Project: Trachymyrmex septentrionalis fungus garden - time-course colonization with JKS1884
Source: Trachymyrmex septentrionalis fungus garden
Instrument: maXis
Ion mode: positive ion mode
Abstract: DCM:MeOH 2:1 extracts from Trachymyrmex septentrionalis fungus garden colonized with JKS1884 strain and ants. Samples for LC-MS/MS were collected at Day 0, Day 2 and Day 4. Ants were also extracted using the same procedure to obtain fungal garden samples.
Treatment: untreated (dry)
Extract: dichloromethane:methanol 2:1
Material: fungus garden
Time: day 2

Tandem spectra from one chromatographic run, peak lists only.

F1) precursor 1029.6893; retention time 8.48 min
25-100%:
433.2579; 533.3395; 942.6027; 1027.6694; 1029.6931
5-25%:
259.1725; 335.2229; 557.3426; 575.3536; 641.3743; 685.4628; 729.4497; 757.4794; 865.5626; 883.6028; 941.6019; 941.6228; 943.6086

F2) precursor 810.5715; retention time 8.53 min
25-100%:
184.0740; 666.4219
5-25%:
139.1154; 147.1236; 185.0356; 185.0687; 189.1146; 191.1023; 208.0023; 253.1984; 275.1958; 517.3413; 625.5203; 666.2809; 667.4160; 668.4274; 778.5571; 793.5527

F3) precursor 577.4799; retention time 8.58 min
25-100%:
577.4805
5-25%:
493.4195
0-5%:
109.1084; 155.0867; 175.1498; 183.1035; 193.1584; 217.1650; 237.2338; 249.1052; 268.2779; 291.1496; 297.2885; 324.2924; 326.3867; 331.2386; 494.4293; 575.4484

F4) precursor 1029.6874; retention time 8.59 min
25-100%:
333.2028; 335.2149; 755.4670; 853.5063; 923.5940; 941.6024; 942.5981; 1029.6841
5-25%:
265.1440; 517.3466; 617.3632; 727.4761; 739.4830; 757.4796; 811.5508; 854.5132; 943.6022; 1027.6869

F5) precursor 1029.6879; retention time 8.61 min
25-100%:
303.2298; 335.2196; 755.4731; 811.5685; 853.5131; 941.5993; 942.5973; 1029.6842
5-25%:
317.2054; 333.2014; 557.3414; 587.3499; 627.3851; 629.3676; 739.4741; 757.4835; 854.5175; 943.6110

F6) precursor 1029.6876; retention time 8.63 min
25-100%:
629.3641; 781.4880; 853.5099; 923.5897; 941.5980; 942.5992; 1029.6879
5-25%:
317.2083; 335.2151; 643.3813; 755.4708; 763.4774; 779.5042; 782.4944; 795.5062; 854.5128; 907.5851; 943.6104

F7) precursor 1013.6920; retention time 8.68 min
25-100%:
837.5161; 907.6067; 925.5999; 926.6008; 927.6107; 1013.6889
5-25%:
181.0495; 263.1234; 333.2072; 335.2195; 517.2836; 613.3638; 701.4557; 773.4841; 835.5731; 853.5870; 908.5870; 1011.6866

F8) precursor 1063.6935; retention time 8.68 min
25-100%:
615.3495; 761.4497; 891.5794; 892.5823; 1063.6903
5-25%:
265.1418; 405.2206; 417.2288; 447.2349; 577.3348; 589.3320; 601.3348; 617.3652; 713.4528; 729.4596; 731.4683; 893.5947; 1061.6796

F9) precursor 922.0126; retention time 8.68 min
25-100%:
922.0126
5-25%:
175.1125; 237.2210; 411.3593; 412.3652; 919.8137
0-5%:
95.0512; 109.1061; 135.1196; 157.1028; 185.1308; 189.1275; 277.2110; 393.3505; 416.1748; 489.3535; 491.4520; 903.6802

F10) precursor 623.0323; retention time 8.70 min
25-100%:
477.9887; 540.0065; 558.0167; 623.0327
5-25%:
289.9435; 331.9547; 351.9589; 353.9556; 393.9713; 395.9667; 413.9755; 415.9713; 455.9877; 457.9814; 475.9924; 478.9870; 541.0106
0-5%:
269.9389

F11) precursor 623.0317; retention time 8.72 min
25-100%:
477.9897; 540.0063; 558.0166; 623.0323
5-25%:
269.9377; 289.9435; 331.9529; 351.9602; 393.9696; 413.9772; 415.9720; 455.9871; 457.9850; 475.9951; 541.0094
0-5%:
333.9487; 395.9637; 559.0191

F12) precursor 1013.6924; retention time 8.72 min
25-100%:
335.2131; 557.3292; 559.4517; 605.4583; 629.3659; 685.4662; 699.4548; 701.4611; 739.4719; 741.4948; 797.4978; 854.5842; 885.5745; 907.5856; 923.5900; 925.6007; 926.6172; 1013.6958

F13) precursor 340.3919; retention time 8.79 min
25-100%:
340.3912
5-25%:
338.3403
0-5%:
97.1078; 98.0645; 102.0948; 103.1001; 116.1096; 121.1078; 128.1107; 158.1543; 181.1091; 214.2129; 235.1496; 254.2749; 269.1440; 280.2899; 285.0092; 296.3288

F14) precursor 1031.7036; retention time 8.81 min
25-100%:
405.2179; 783.4980; 943.6097; 944.6208; 1031.7012
5-25%:
181.0477; 333.2019; 589.3699; 629.3605; 643.3817; 683.4440; 699.4592; 719.4597; 769.4822; 813.4802; 813.5867; 945.6271; 1029.6875

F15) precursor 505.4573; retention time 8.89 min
25-100%:
505.4584
5-25%:
256.2966; 284.3345
0-5%:
95.0882; 123.0851; 125.0617; 165.0903; 195.1384; 206.1178; 217.1695; 252.2781; 265.1436; 270.3161; 299.2026; 467.3448; 489.4284; 503.3095; 503.3630

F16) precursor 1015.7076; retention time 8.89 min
25-100%:
741.4937; 927.6168; 928.6047; 1013.6848; 1015.7063
5-25%:
389.2272; 529.3352; 533.3358; 557.3401; 655.3716; 701.4579; 755.4691; 797.4941; 841.5818; 855.5858; 867.5764; 885.5782; 925.5940

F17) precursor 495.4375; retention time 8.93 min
25-100%:
495.4359
0-5%:
147.1171; 154.9133; 165.0927; 165.1602; 198.1580; 201.1532; 205.1311; 206.1914; 270.3142; 271.0578; 295.2411; 296.3278; 300.3280; 326.8091; 345.2081; 435.3275; 493.2267

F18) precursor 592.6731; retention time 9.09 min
25-100%:
592.6734
5-25%:
590.6567
0-5%:
105.0351; 133.1096; 177.0546; 221.1075; 254.2503; 282.3181; 284.3342; 285.3378; 310.3101; 325.3147; 340.3929; 356.3991; 491.3681; 533.4615; 589.6484; 590.5443

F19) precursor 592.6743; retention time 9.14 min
25-100%:
592.6734
5-25%:
590.6613
0-5%:
99.0871; 161.0580; 169.0468; 233.1178; 268.2997; 284.3312; 285.3364; 291.1899; 310.3088; 327.3431; 340.3858; 349.3207; 350.3724; 356.3889; 436.4162; 551.3718

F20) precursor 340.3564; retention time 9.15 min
25-100%:
340.3570
0-5%:
338.3418

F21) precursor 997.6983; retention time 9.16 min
25-100%:
317.2106; 335.2156; 557.3465; 597.3679; 599.3635; 629.3663; 669.4017; 670.3994; 739.4707; 763.4663; 769.4901; 781.4901; 782.4894; 821.5124; 891.5892; 909.6162; 910.6107; 997.6982

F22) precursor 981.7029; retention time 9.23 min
25-100%:
335.2176; 651.4547; 723.4893; 741.4965; 742.4927; 780.5916; 805.5336; 875.6038; 893.6069; 894.6188; 895.6247; 981.7007
5-25%:
277.2126; 317.2067; 501.3504; 581.3686; 711.4847; 876.6061

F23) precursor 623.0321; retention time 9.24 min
25-100%:
477.9885; 540.0053; 558.0168; 623.0316
5-25%:
287.9464; 289.9433; 331.9538; 333.9493; 351.9591; 353.9541; 393.9696; 395.9635; 413.9758; 415.9697; 455.9862; 457.9836; 475.9922; 541.0081

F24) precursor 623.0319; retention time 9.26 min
25-100%:
477.9899; 540.0054; 558.0179; 623.0331
5-25%:
289.9436; 329.9577; 331.9550; 351.9576; 393.9686; 413.9750; 415.9714; 455.9864; 457.9828; 475.9920; 541.0074
0-5%:
353.9573; 373.9609; 395.9648

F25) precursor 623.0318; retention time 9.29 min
25-100%:
477.9881; 540.0055; 558.0163; 623.0327
5-25%:
289.9439; 331.9537; 333.9468; 351.9611; 393.9723; 413.9747; 415.9736; 455.9875; 457.9816; 475.9958; 541.0080
0-5%:
287.9454; 291.9360; 478.9877

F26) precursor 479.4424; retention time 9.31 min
25-100%:
479.4425
5-25%:
135.1199; 356.3861
0-5%:
95.0924; 105.0721; 107.0924; 110.1097; 130.0079; 151.0983; 263.0766; 265.1120; 310.3579; 328.3540; 338.3841; 356.1127; 363.3756; 364.3515; 477.4291

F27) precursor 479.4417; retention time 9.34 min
25-100%:
479.4407
5-25%:
109.1062; 133.1039; 159.1227; 190.1602; 225.2454; 228.2704; 270.3244; 308.3030; 328.3123; 328.3644; 335.1747; 349.3423; 356.3704; 448.4173; 459.3704

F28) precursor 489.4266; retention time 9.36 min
25-100%:
487.4102; 489.4258

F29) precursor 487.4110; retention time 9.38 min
25-100%:
487.4119
0-5%:
95.0914; 111.0867; 119.0856; 147.1169; 149.1329; 165.0874; 175.1220; 179.0808; 242.2045; 366.3655; 431.4294; 432.4210; 485.3505

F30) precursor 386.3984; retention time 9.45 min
25-100%:
282.3156; 283.3176; 284.3307; 300.3253
5-25%:
285.3348; 296.3271; 301.3307; 338.3771; 339.3825; 366.3712; 368.3833; 383.4043; 384.4042; 386.3964
0-5%:
105.0744; 302.3224; 340.3797; 369.3876

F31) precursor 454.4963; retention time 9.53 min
25-100%:
300.3245
5-25%:
109.1066; 282.3085; 301.3258; 302.3275; 338.3837; 452.5142
0-5%:
115.0972; 122.1109; 135.1159; 157.0200; 182.0607; 270.3168; 280.8830; 283.3228; 308.8041; 340.3953; 437.4106

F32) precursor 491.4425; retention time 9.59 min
25-100%:
489.4258; 491.4411
0-5%:
149.0211; 185.1331; 193.0859; 198.0521; 240.2684; 285.8115; 340.3939; 433.4433; 471.4088; 476.4998; 477.4493; 488.2738

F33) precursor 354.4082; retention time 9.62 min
25-100%:
354.4083
0-5%:
182.0526; 184.2125; 254.2872; 298.3181; 336.3769

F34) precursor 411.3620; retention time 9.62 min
25-100%:
352.3927; 394.4388; 395.4415
5-25%:
97.1085; 100.1133; 105.0766; 108.0909; 149.1325; 157.1042; 158.1572; 175.1089; 177.1700; 242.2850; 253.1984; 275.2749; 353.3905; 392.4270; 411.3636

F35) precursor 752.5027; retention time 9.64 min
25-100%:
201.1281
5-25%:
173.0959; 202.1309; 363.1705
0-5%:
107.0899; 137.1346; 145.0664; 158.0741; 165.0895; 197.2334; 198.1114; 208.2207; 233.1556; 363.1335; 377.3483; 419.2343; 617.4369; 750.5938

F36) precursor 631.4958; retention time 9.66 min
25-100%:
474.3134; 475.3152; 530.3755; 586.4366
5-25%:
362.1865; 418.2491; 531.3779; 587.4398
0-5%:
324.2093; 342.2112; 419.2565; 420.2580; 476.3150; 492.4615; 532.3802; 586.3536; 588.4496; 629.5208

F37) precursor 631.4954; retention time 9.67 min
25-100%:
418.2497; 474.3112; 475.3155; 530.3746; 586.4377
5-25%:
362.1911; 419.2501; 531.3790; 532.3834; 587.4403
0-5%:
306.1282; 324.2042; 420.2556; 476.3225; 588.4557

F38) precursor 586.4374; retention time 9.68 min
25-100%:
418.2481; 474.3097; 475.3116
5-25%:
226.0971; 250.0666; 282.1584; 342.2193; 362.1865; 419.2538; 530.3696; 531.3781; 586.4310
0-5%:
286.1620; 324.2088; 420.2605; 427.2550; 532.4048; 558.0241

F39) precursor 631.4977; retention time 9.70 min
25-100%:
474.3084; 475.3093; 530.3724; 586.4361
5-25%:
149.1339; 160.1190; 168.1067; 191.1107; 194.1896; 362.1933; 403.3094; 418.2501; 531.3741; 587.4382; 628.5480; 629.5087; 629.5555; 631.4995

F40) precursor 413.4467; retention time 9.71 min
25-100%:
368.3875; 394.4386
5-25%:
100.1170; 121.1075; 283.2936; 352.3907; 354.4033; 369.3910; 370.3939; 394.3984; 395.4417; 396.4529; 411.3615
0-5%:
126.1348; 332.7537; 338.3907; 340.3918; 410.2906

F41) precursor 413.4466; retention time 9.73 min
25-100%:
368.3864; 394.4388; 395.4443
5-25%:
145.1064; 156.1737; 352.3808; 369.3900; 413.4449
0-5%:
101.0669; 105.0757; 116.1040; 130.0632; 175.1161; 208.1000; 285.2266; 340.3769; 353.3977; 396.4399

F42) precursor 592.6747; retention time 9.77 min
25-100%:
592.6735
5-25%:
310.3085; 590.6578
0-5%:
101.0772; 151.1126; 163.1606; 168.0615; 193.0861; 284.3328; 305.1375; 311.3100; 327.3358; 338.3734; 356.3877; 436.8490; 576.5273; 590.4670; 590.5787

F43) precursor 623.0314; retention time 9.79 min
25-100%:
475.9913; 477.9894; 540.0076; 558.0196; 623.0317
5-25%:
269.9369; 289.9475; 329.9558; 331.9507; 351.9612; 393.9716; 413.9770; 415.9728; 455.9822; 457.9818; 478.9887; 541.0021; 620.7114

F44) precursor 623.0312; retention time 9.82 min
25-100%:
477.9887; 540.0078; 558.0162; 623.0328
5-25%:
287.9457; 289.9464; 290.9268; 331.9505; 351.9626; 373.9624; 393.9702; 413.9780; 415.9720; 455.9867; 475.9933; 478.9918; 541.0062; 620.7102

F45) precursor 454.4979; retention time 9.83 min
25-100%:
300.3253
5-25%:
282.3090; 301.3296; 452.5144
0-5%:
98.0747; 121.1051; 149.1290; 161.1346; 233.1678; 245.2511; 287.2155; 302.3210; 330.3515; 338.3562; 340.3868; 356.3958; 400.4206

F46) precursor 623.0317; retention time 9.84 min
25-100%:
393.9709; 455.9849; 475.9929; 477.9868; 540.0078; 558.0189; 623.0356
5-25%:
289.9421; 311.9460; 331.9570; 351.9606; 373.9659; 413.9763; 415.9752; 457.9837; 541.0137; 559.0107; 620.6978

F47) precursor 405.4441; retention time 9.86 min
25-100%:
97.1049; 111.1188
5-25%:
95.0885; 98.1086; 109.0995; 125.1350; 126.1384; 315.2010
0-5%:
184.1444; 207.2081; 211.0897

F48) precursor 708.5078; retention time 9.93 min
25-100%:
439.2039; 495.2597; 496.2721; 551.3268; 552.3295; 607.3900; 608.4037
5-25%:
184.0747; 375.3148; 383.1299; 431.2712; 440.2048; 497.2693; 553.3301; 609.4053; 663.4643; 664.4739; 669.4041

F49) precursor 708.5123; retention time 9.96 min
25-100%:
439.2036; 495.2621; 551.3312; 552.3351; 607.3817
5-25%:
164.1513; 184.0761; 193.1431; 263.1583; 378.2879; 440.2055; 496.2672; 497.2635; 605.3758; 608.3869; 663.4649; 670.4022; 705.6080

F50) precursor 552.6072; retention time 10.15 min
25-100%:
296.3281; 550.6239; 552.6043
5-25%:
105.0763; 151.1508; 156.1053; 267.2712; 272.2836; 282.2793; 284.3299; 296.2578; 297.3396; 337.1119; 356.3860; 494.9998; 510.5798; 534.5964; 535.5970

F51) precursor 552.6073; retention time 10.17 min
25-100%:
296.3295; 300.3207; 550.6194; 552.6036
5-25%:
110.1096; 123.1176; 185.1197; 256.3195; 258.0476; 267.2657; 268.2793; 272.3024; 297.3264; 299.3472; 301.3271; 338.3723; 341.3865; 356.3889

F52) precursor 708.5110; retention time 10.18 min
25-100%:
495.2655; 496.2674; 551.3291; 552.3331; 607.3911; 608.3950; 663.4555
5-25%:
439.2019; 440.2041; 497.2693; 553.3346; 609.4020; 664.4594; 665.4593
0-5%:
383.1438; 610.3965; 708.5089

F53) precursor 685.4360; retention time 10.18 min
25-100%:
685.4353

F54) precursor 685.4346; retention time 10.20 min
25-100%:
685.4344

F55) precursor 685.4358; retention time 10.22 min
25-100%:
685.4353
0-5%:
496.2657

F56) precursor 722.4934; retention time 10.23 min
25-100%:
495.2651; 551.3271; 607.3903; 685.4357
5-25%:
439.2018; 496.2676; 552.3323; 608.3953; 663.4532; 664.4581
0-5%:
383.1379; 440.2047; 497.2745; 553.3332; 609.3959; 665.4638; 686.4399

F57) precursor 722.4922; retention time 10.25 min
25-100%:
495.2655; 551.3276; 607.3915; 685.4361
5-25%:
439.2006; 496.2693; 552.3293; 608.3926; 663.4517; 664.4595; 686.4424
0-5%:
440.2085; 497.2711; 553.3372; 609.3976; 665.4534

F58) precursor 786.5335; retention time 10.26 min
25-100%:
124.0892
5-25%:
123.0963; 125.0857; 495.2687; 551.3300; 552.3283; 607.3920; 608.3930
0-5%:
122.0989; 126.0711; 127.0902; 184.0753; 439.2011; 440.2047; 496.2670; 663.4591; 664.4547; 665.4640

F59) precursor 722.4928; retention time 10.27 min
25-100%:
685.4357
5-25%:
439.2014; 495.2652; 496.2690; 551.3275; 552.3354; 607.3898; 663.4523; 686.4367
0-5%:
440.2108; 497.2756; 553.3242; 608.3951; 664.4518; 685.2991; 703.4473

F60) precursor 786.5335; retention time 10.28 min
25-100%:
124.0896
5-25%:
123.0939; 125.0869; 184.0737; 495.2649; 551.3253; 607.3914; 608.3959; 663.4651
0-5%:
107.0664; 122.0987; 317.2227; 412.3687; 439.1950; 552.3283; 664.4540; 783.1957; 783.5479

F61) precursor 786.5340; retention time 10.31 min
25-100%:
124.0887; 125.0913
5-25%:
123.0954; 184.0757; 495.2684; 496.2650; 551.3253
0-5%:
120.9905; 122.0958; 147.1019; 153.1257; 164.0103; 239.2512; 325.2337; 348.1965; 438.3454; 607.3864; 663.4542

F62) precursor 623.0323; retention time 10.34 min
25-100%:
477.9868; 540.0042; 558.0198; 623.0289
5-25%:
289.9474; 329.9514; 331.9528; 351.9637; 353.9532; 393.9713; 395.9645; 413.9774; 415.9697; 455.9844; 457.9827; 475.9877; 541.0070; 620.7069

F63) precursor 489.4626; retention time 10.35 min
25-100%:
487.3542; 489.4691
5-25%:
165.1271; 201.0667; 261.1134; 265.0610; 281.1148; 351.3787; 426.9507; 486.4027; 487.3174

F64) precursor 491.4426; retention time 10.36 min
25-100%:
491.4445
5-25%:
207.1010; 211.2091; 243.1271; 257.1071; 274.8116; 343.8181; 357.2059
0-5%:
238.1493; 349.1930; 489.2713

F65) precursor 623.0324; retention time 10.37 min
25-100%:
393.9738; 475.9891; 477.9913; 540.0046; 558.0172; 623.0270
5-25%:
287.9443; 289.9408; 300.2808; 331.9451; 413.9891; 415.9784; 455.9842; 475.9462; 478.9828; 557.9575; 620.7123; 621.4202

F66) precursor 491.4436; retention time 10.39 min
25-100%:
491.4427
0-5%:
109.1017; 277.2941; 326.8288; 352.1626

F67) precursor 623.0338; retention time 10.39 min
25-100%:
393.9704; 475.9893; 477.9894; 540.0073; 558.0113; 623.0356
5-25%:
289.9374; 300.2911; 331.9573; 351.9644; 391.9758; 413.9819; 415.9723; 455.9869; 457.9841; 478.9886; 541.0179; 620.7070

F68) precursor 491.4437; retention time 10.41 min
25-100%:
491.4393
5-25%:
489.2987
0-5%:
97.1046; 135.9749; 166.1691; 187.0055; 187.0434; 204.0450; 205.0823; 215.0257; 222.1133; 260.9835; 381.7903; 419.2385

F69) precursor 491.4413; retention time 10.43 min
25-100%:
491.4414
0-5%:
143.0912; 161.1358; 217.0141; 293.1748; 395.2779

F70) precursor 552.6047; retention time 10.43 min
25-100%:
296.3300; 550.6215; 552.6003
5-25%:
129.0553; 163.1161; 267.2684; 295.2677; 297.3319; 298.3138; 300.3262; 301.1276; 324.3715; 338.3783; 356.3813; 357.3899; 492.4398; 534.5989; 550.4435

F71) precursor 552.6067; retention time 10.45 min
25-100%:
296.3286; 550.5856; 550.6243; 552.6038
5-25%:
95.0926; 182.0889; 267.2525; 272.2919; 297.3345; 300.3340; 304.3627; 328.3511; 338.3674; 356.3897; 357.3951; 505.9814; 534.5975; 549.6171

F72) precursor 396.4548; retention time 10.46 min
25-100%:
396.4549
5-25%:
394.4429
0-5%:
119.0881; 123.0425; 132.9857; 157.1024; 174.9900; 184.1116; 194.0862; 257.1128; 282.3044; 284.3262; 290.2988; 300.3266; 310.3503; 328.1169; 338.3828

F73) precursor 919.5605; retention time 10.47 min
25-100%:
477.2665; 491.2416; 506.2663; 563.2682; 578.2889; 579.2900; 604.2591; 622.2792; 623.2787; 901.5494; 919.5533
5-25%:
519.2699; 535.2643; 536.2462; 564.2688; 591.2609; 651.2820; 902.5635

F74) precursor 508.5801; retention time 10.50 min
25-100%:
508.5796
5-25%:
356.3892
0-5%:
256.2992; 284.3317; 285.3363; 338.3711; 339.3770; 357.3903; 506.5671
